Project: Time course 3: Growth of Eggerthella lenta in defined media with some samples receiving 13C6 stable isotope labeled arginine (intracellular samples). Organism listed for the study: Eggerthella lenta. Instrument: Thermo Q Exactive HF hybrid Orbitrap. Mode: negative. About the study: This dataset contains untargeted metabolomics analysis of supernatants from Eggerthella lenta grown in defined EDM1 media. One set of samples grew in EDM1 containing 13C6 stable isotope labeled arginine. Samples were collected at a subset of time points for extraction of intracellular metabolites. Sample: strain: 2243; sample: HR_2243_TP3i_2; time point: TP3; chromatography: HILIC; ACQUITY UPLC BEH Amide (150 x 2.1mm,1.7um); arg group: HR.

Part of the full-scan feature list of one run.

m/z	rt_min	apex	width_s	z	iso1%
343.8371	2.08	1.9e4	9	-	-
60.4751	2.09	2.2e5	7	-	-
213.9169	2.09	2.0e5	8	-	-
149.9128	2.09	1.8e5	7	-	-
60.4761	2.09	1.8e5	7	-	-
292.8965	2.09	1.8e5	11	-	-
309.8603	2.09	1.5e5	7	1	10
163.9289	2.09	1.5e5	10	-	-
336.8794	2.09	1.5e5	5	-	-
193.9108	2.09	1.4e5	7	-	-
122.8941	2.09	1.2e5	13	-	-
249.8490	2.09	1.1e5	7	-	-
276.8680	2.09	9.6e4	5	-	-
252.9164	2.09	9.1e4	8	-	-
228.9047	2.09	8.5e4	11	-	-
269.9070	2.09	8.0e4	7	-	-
282.8413	2.09	7.6e4	12	-	-
60.9752	2.09	7.5e4	7	-	-
182.9194	2.09	7.5e4	11	-	-
286.8972	2.09	6.7e4	7	-	-
224.8272	2.09	6.6e4	9	-	-
251.8461	2.09	6.4e4	7	-	-
162.9400	2.09	5.9e4	7	-	-
265.9122	2.09	5.4e4	7	-	-
204.9322	2.09	5.2e4	12	-	-
247.8993	2.09	5.0e4	6	-	-
341.8365	2.09	4.8e4	9	-	-
163.9136	2.09	4.7e4	10	-	-
316.9096	2.09	4.3e4	10	-	-
232.8589	2.09	4.1e4	7	-	-
372.8400	2.09	4.0e4	10	-	-
188.8948	2.09	3.9e4	17	-	-
303.8870	2.09	3.7e4	5	-	-
319.8891	2.09	3.4e4	9	-	-
245.9672	2.09	3.4e4	6	-	-
379.8659	2.09	3.3e4	7	-	-
184.9149	2.09	3.2e4	7	-	-
199.8052	2.09	3.2e4	8	-	-
368.8580	2.09	3.1e4	22	-	-
101.0245	2.09	3.0e4	10	-	-
61.4741	2.09	2.9e4	7	-	-
315.9307	2.09	2.7e4	7	-	-
278.8649	2.09	2.6e4	5	-	-
237.8864	2.09	2.6e4	7	-	-
194.9059	2.09	2.5e4	7	-	-
135.9187	2.09	2.4e4	5	-	-
235.9195	2.09	2.3e4	5	-	-
333.8997	2.09	2.3e4	5	-	-
206.9220	2.09	2.3e4	10	-	-
288.9123	2.09	2.2e4	8	-	-
382.8398	2.09	2.2e4	8	-	-
101.9250	2.09	1.9e4	7	-	-
250.9203	2.09	1.9e4	14	-	-
199.9021	2.09	1.9e4	5	-	-
369.8716	2.09	1.7e4	7	-	-
161.9137	2.10	8.9e4	7	-	-
209.9190	2.10	7.2e4	11	-	-
259.8776	2.10	6.8e4	7	-	-
60.9762	2.10	5.4e4	7	-	-
273.8839	2.10	4.2e4	7	-	-
385.8482	2.10	3.4e4	8	-	-
62.9854	2.10	3.2e4	7	-	-
231.9430	2.10	3.2e4	7	-	-
134.8947	2.10	3.1e4	8	-	-
245.8246	2.10	2.9e4	7	-	-
119.0350	2.10	2.9e4	61	-	-
180.0338	2.10	2.5e4	11	-	-
223.8722	2.10	2.0e4	7	-	-
219.9302	2.10	1.6e4	18	-	-
211.9215	2.10	1.5e4	7	-	-
124.9840	2.11	3.5e4	5	-	-
165.0405	2.11	3.3e4	4	-	-
211.9148	2.11	2.7e4	9	-	-
61.4751	2.11	2.1e4	6	-	-
190.8823	2.11	2.0e4	5	-	-
260.8973	2.11	1.9e4	5	-	-
182.9887	2.11	1.8e4	15	-	-
119.9238	2.11	1.5e4	8	-	-
243.8850	2.12	4.3e4	5	-	-
214.8682	2.12	3.2e4	14	-	-
159.0857	2.12	3.0e4	18	-	-
178.9160	2.12	2.1e4	10	-	-
226.9093	2.13	1.8e5	13	-	-
180.9192	2.13	5.7e4	12	-	-
214.9358	2.13	5.0e4	6	-	-
124.8912	2.13	3.8e4	13	-	-
294.8966	2.13	3.7e4	14	-	-
216.8836	2.13	3.3e4	12	-	-
246.9276	2.13	2.8e4	14	-	-
242.8874	2.13	2.8e4	9	-	-
256.8934	2.13	2.3e4	10	-	-
296.8921	2.13	1.8e4	10	-	-
223.9120	2.13	1.7e4	12	-	-
263.9197	2.14	2.3e4	16	-	-
150.9163	2.16	1.6e4	22	-	-
314.8179	2.16	1.5e4	4	-	-
366.8577	2.17	8.1e4	53	-	-
204.0668	2.17	2.3e4	10	-	-
292.8703	2.17	2.1e4	18	-	-
267.8746	2.18	2.0e4	33	-	-
212.0873	2.18	1.5e4	6	-	-
231.9945	2.19	1.5e4	8	-	-
185.0821	2.21	1.6e4	15	-	-
187.8133	2.22	1.6e4	15	-	-
89.0245	2.23	1.7e5	24	-	-
218.8764	2.23	3.6e4	21	-	-
199.8869	2.25	4.5e4	31	-	-
343.0220	2.25	3.6e4	6	-	-
190.9784	2.25	3.2e4	7	-	-
153.9001	2.25	3.1e4	11	-	-
123.9020	2.25	2.6e4	18	-	-
216.1066	2.25	2.6e4	12	-	-
214.9398	2.25	2.5e4	10	-	-
190.9389	2.25	2.0e4	26	-	-
290.8541	2.25	1.9e4	44	-	-
197.8900	2.27	1.4e5	38	-	-
191.8553	2.27	1.2e5	38	-	-
349.8676	2.27	7.4e4	48	-	-
91.0195	2.27	5.7e4	13	-	-
315.8337	2.27	5.5e4	29	-	-
267.8482	2.27	5.1e4	33	-	-
275.9062	2.27	3.2e4	34	-	-
231.9973	2.27	2.6e4	7	-	-
156.9966	2.27	2.5e4	7	-	-
326.0371	2.27	2.3e4	36	-	-
340.8552	2.27	1.8e4	16	-	-
214.8198	2.27	1.7e4	10	-	-
264.9477	2.27	1.6e4	31	-	-
185.8659	2.28	8.1e4	41	-	-
388.8421	2.28	3.2e4	12	-	-
192.9110	2.28	1.6e4	8	-	-
146.9715	2.29	2.4e4	23	-	-
190.8826	2.29	2.1e4	4	-	-
261.8927	2.30	3.4e4	29	-	-
98.9492	2.31	6.9e4	61	-	-
126.8811	2.31	2.8e4	35	-	-
112.9647	2.31	2.6e4	4	-	-
299.8665	2.31	2.1e4	26	-	-
185.9478	2.31	2.0e4	23	-	-
298.9431	2.31	1.9e4	21	-	-
146.9076	2.31	1.8e4	4	-	-
91.0082	2.33	1.7e4	4	-	-
335.8624	2.33	1.5e4	17	-	-
112.0171	2.34	8.4e4	3	-	-
174.0157	2.35	2.7e4	7	-	-
179.0075	2.35	2.1e4	4	-	-
169.0178	2.36	1.9e5	6	-	-
180.8998	2.36	1.1e5	96	-	-
258.9508	2.36	6.8e4	6	-	-
170.8710	2.36	5.0e4	34	-	-
285.9089	2.36	4.9e4	118	-	-
138.8602	2.36	2.8e4	26	-	-
212.0172	2.36	2.6e4	17	-	-
190.8886	2.36	2.5e4	29	-	-
84.9513	2.36	2.4e4	7	-	-
146.9414	2.36	2.3e4	30	-	-
231.8656	2.36	2.3e4	16	-	-
174.9264	2.36	2.2e4	18	-	-
157.9314	2.36	2.1e4	30	-	-
227.8947	2.36	2.1e4	13	-	-
146.9968	2.36	2.1e4	7	-	-
138.9069	2.36	2.0e4	18	-	-
157.0507	2.36	1.7e4	18	-	-
223.9005	2.36	1.7e4	19	-	-
277.8771	2.36	1.6e4	38	-	-
156.0303	2.36	1.5e4	25	-	-
284.9694	2.36	1.5e4	4	-	-
469.7822	2.36	1.5e4	16	-	-
257.8195	2.37	1.7e5	31	-	-
130.0510	2.37	1.2e5	71	-	-
112.0172	2.37	1.1e5	3	-	-
336.8591	2.37	9.3e4	57	-	-
164.8362	2.37	9.2e4	29	-	-
297.9538	2.37	9.2e4	5	-	-
225.8976	2.37	7.5e4	13	-	-
256.9505	2.37	7.4e4	6	-	-
259.8165	2.37	6.2e4	30	-	-
265.1482	2.37	5.9e4	14	1	18
386.8418	2.37	5.8e4	95	-	-
258.9161	2.37	5.6e4	96	-	-
136.9099	2.37	4.8e4	96	-	-
129.9365	2.37	4.4e4	7	-	-
335.8914	2.37	3.7e4	32	-	-
182.8967	2.37	3.7e4	32	-	-
208.9187	2.37	3.5e4	7	-	-
260.9464	2.37	3.2e4	6	-	-
172.8679	2.37	3.1e4	33	-	-
212.9455	2.37	2.6e4	4	-	-
210.9164	2.37	2.5e4	7	-	-
102.9336	2.37	2.5e4	5	-	-
324.9382	2.37	2.1e4	4	-	-
251.9483	2.37	2.0e4	4	-	-
147.9270	2.37	1.9e4	12	-	-
101.9520	2.37	1.7e4	13	-	-
197.0434	2.37	1.6e4	9	-	-
187.8889	2.37	1.6e4	29	-	-
173.9263	2.39	1.9e5	119	-	-
255.8225	2.39	1.7e5	30	-	-
136.8632	2.39	1.4e5	42	-	-
240.9110	2.39	5.5e4	101	-	-
